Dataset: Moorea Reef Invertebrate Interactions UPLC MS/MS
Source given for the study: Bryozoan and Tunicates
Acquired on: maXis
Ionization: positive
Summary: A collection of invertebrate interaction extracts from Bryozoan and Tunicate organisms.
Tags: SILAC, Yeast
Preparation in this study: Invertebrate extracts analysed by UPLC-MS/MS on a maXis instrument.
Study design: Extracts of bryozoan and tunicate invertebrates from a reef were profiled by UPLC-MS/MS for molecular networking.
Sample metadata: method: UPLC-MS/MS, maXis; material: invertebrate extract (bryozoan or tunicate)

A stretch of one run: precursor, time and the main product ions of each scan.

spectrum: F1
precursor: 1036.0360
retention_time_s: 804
MZ: [943.9880, 894.6918, 813.7769, 891.2742, 306.9016, 949.6554, 114.9659, 884.6065, 369.2889, 944.1011, 944.9825, 948.9017, 874.6255, 335.0565, 945.9753, 942.0031, 976.3559, 948.1237]
RelativeIntensity: [100, 17, 16, 16, 15, 14, 13, 13, 12, 11, 11, 9, 9, 8, 8, 7, 6, 6]

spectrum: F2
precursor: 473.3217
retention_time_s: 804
MZ: [473.3185, 391.8690, 307.2920, 217.9048, 184.0776, 367.3536, 375.1831, 337.1798, 346.8118, 361.8392, 453.9884, 382.0409, 443.8367, 200.0656, 242.9180, 352.8720, 394.8575, 268.1129]
RelativeIntensity: [100, 32, 29, 26, 25, 25, 23, 22, 22, 22, 22, 22, 21, 21, 21, 21, 21, 20]

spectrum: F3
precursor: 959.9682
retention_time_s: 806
MZ: [959.9787, 754.7228, 794.0336, 699.6860, 774.6658, 615.7972, 725.7352, 826.1185, 811.6844, 842.1163, 852.7178, 855.5486, 874.5665, 921.5368, 659.8024, 766.0099, 760.5753, 786.1898]
RelativeIntensity: [100, 79, 59, 52, 48, 47, 47, 44, 36, 35, 34, 34, 34, 33, 30, 29, 27, 26]

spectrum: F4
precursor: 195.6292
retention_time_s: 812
MZ: [174.9784, 138.9613, 120.9708, 132.9735, 148.0016, 192.9839, 162.9494, 131.0005, 193.0116, 137.0175, 156.9781, 158.0036, 191.0751, 148.0210, 138.9942, 135.0480, 176.9719, 193.0041]
RelativeIntensity: [100, 48, 37, 35, 33, 32, 30, 26, 26, 26, 26, 24, 23, 23, 20, 19, 18, 11]

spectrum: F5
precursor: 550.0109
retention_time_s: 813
MZ: [348.9890, 133.9713, 404.4891, 503.2994, 95.0065, 350.9871, 370.6733, 394.8784, 395.4878, 442.9816, 470.8817, 98.9767, 546.0476, 420.8276, 457.2100, 428.9987, 113.9613, 167.0267]
RelativeIntensity: [100, 88, 88, 82, 81, 79, 75, 72, 72, 72, 71, 69, 69, 68, 68, 66, 65, 63]

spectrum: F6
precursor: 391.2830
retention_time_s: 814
MZ: [149.0236, 61.9834, 331.3808, 160.9270, 327.9471, 322.3951, 327.1588, 272.9441, 290.1732, 300.1336, 389.2777, 285.1738, 325.3984, 328.3759, 130.9991, 226.9541, 239.0671, 308.9252]
RelativeIntensity: [100, 55, 55, 48, 48, 47, 44, 43, 43, 42, 42, 41, 41, 41, 40, 40, 40, 40]

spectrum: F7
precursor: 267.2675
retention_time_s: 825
MZ: [131.0047, 149.0085, 204.9495, 165.0942, 97.9918, 216.9221, 98.9745, 164.9383, 130.1265, 140.1573, 208.9495, 149.0298, 174.9904, 234.9580, 170.9594, 201.0784, 143.0804, 224.8587]
RelativeIntensity: [100, 81, 54, 49, 48, 48, 46, 46, 44, 44, 44, 43, 43, 41, 40, 39, 35, 34]

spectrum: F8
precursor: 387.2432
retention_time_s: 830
MZ: [149.0245, 342.3954, 189.0706, 341.1930, 234.9093, 344.1901, 354.8843, 363.2361, 285.8764, 340.0844, 233.0989, 367.1626, 223.0311, 230.9509, 263.0012, 173.0514, 175.0667, 230.9298]
RelativeIntensity: [100, 64, 61, 58, 57, 56, 55, 54, 52, 52, 51, 51, 48, 48, 47, 46, 46, 46]

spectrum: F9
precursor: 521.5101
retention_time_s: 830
MZ: [395.4822, 424.4776, 480.4684, 507.4976, 442.4842, 451.4959, 498.4807, 481.9737, 423.8482, 414.4663, 442.9847, 397.8575, 426.9590, 449.2241, 330.2277, 437.3274, 197.1241, 311.0896]
RelativeIntensity: [100, 85, 71, 70, 63, 54, 51, 42, 38, 36, 36, 35, 33, 33, 32, 31, 29, 29]
